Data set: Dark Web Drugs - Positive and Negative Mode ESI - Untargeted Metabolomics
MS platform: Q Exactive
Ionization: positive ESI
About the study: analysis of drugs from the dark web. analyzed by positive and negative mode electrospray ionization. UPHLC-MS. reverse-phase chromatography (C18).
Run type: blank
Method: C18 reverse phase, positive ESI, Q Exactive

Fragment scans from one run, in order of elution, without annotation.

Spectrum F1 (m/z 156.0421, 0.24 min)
Peak m/z & height \\
72.937 & 10 \\
73.937 & 4 \\
74.097 & 17 \\
96.937 & 7 \\
102.948 & 6 \\
113.964 & 8 \\
114.948 & 5 \\
114.965 & 11 \\
115.964 & 9 \\
130.063 & 9 \\
131.974 & 5 \\
132.959 & 11 \\
140.952 & 4 \\
156.042 & 100 \\

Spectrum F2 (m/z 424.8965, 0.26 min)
Peak m/z & height \\
90.976 & 100 \\
158.964 & 2 \\
220.934 & 65 \\
288.921 & 36 \\

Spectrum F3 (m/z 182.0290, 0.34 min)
Peak m/z & height \\
116.966 & 10 \\
130.982 & 14 \\
144.997 & 13 \\
156.998 & 5 \\
159.013 & 100 \\
176.980 & 3 \\

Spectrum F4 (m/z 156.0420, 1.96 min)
Peak m/z & height \\
71.880 & 1 \\
72.937 & 8 \\
73.938 & 2 \\
74.097 & 16 \\
90.947 & 2 \\
112.052 & 2 \\
113.963 & 6 \\
114.965 & 6 \\
115.964 & 4 \\
130.063 & 10 \\
131.974 & 3 \\
132.975 & 6 \\
156.042 & 100 \\

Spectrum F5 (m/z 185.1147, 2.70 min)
Peak m/z & height \\
51.986 & 2 \\
63.073 & 2 \\
84.960 & 100 \\
102.970 & 19 \\
116.002 & 5 \\
116.972 & 5 \\
120.965 & 3 \\
120.981 & 5 \\
125.061 & 3 \\
134.012 & 7 \\
143.996 & 18 \\
162.007 & 26 \\
180.018 & 4 \\
185.115 & 74 \\

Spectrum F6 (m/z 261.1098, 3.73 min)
Peak m/z & height \\
58.084 & 6 \\
59.037 & 6 \\
84.959 & 11 \\
180.029 & 7 \\
185.852 & 6 \\
237.907 & 17 \\
261.109 & 100 \\

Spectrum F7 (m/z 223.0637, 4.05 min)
Peak m/z & height \\
52.949 & 11 \\
55.916 & 11 \\
71.947 & 12 \\
176.981 & 22 \\
223.063 & 100 \\

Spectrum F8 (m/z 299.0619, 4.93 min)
Peak m/z & height \\
130.858 & 19 \\
196.174 & 13 \\
201.023 & 16 \\
253.177 & 20 \\
299.061 & 100 \\

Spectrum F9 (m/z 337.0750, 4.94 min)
Peak m/z & height \\
111.003 & 6 \\
337.071 & 100 \\

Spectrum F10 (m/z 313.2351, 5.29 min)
Peak m/z & height \\
84.960 & 15 \\
102.993 & 4 \\
119.122 & 5 \\
127.828 & 5 \\
192.910 & 11 \\
210.922 & 8 \\
220.905 & 7 \\
230.894 & 5 \\
248.900 & 26 \\
266.910 & 14 \\
308.784 & 6 \\
313.234 & 100 \\

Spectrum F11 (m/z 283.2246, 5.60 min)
Peak m/z & height \\
83.020 & 5 \\
89.060 & 37 \\
133.085 & 15 \\
242.284 & 18 \\
283.224 & 100 \\

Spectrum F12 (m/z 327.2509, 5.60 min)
Peak m/z & height \\
53.045 & 6 \\
73.976 & 6 \\
77.005 & 17 \\
89.060 & 10 \\
95.016 & 100 \\
98.984 & 10 \\
240.910 & 9 \\
297.926 & 7 \\
310.311 & 8 \\
327.247 & 84 \\

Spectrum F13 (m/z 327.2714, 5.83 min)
Peak m/z & height \\
67.054 & 3 \\
77.005 & 16 \\
89.059 & 4 \\
95.016 & 100 \\
97.101 & 4 \\
212.178 & 3 \\
310.309 & 13 \\
327.271 & 25 \\

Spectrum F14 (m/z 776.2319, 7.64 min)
Peak m/z & height \\
73.047 & 41 \\
91.057 & 100 \\
149.044 & 10 \\
167.056 & 35 \\
223.063 & 32 \\
225.043 & 25 \\
281.052 & 11 \\
285.009 & 69 \\
299.061 & 90 \\
355.070 & 100 \\
359.027 & 54 \\
371.099 & 22 \\
373.081 & 11 \\
429.085 & 16 \\

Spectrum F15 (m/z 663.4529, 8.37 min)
Peak m/z & height \\
57.070 & 22 \\
251.046 & 2 \\
327.077 & 27 \\
383.140 & 46 \\
439.203 & 63 \\
495.265 & 100 \\
551.327 & 48 \\
607.390 & 22 \\
663.452 & 3 \\

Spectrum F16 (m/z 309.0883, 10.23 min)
Peak m/z & height \\
90.977 & 5 \\
121.966 & 4 \\
138.992 & 4 \\
186.992 & 3 \\
204.019 & 3 \\
210.008 & 5 \\
227.035 & 13 \\
228.019 & 11 \\
229.014 & 12 \\
245.046 & 2 \\
251.035 & 4 \\
268.062 & 100 \\
309.088 & 10 \\
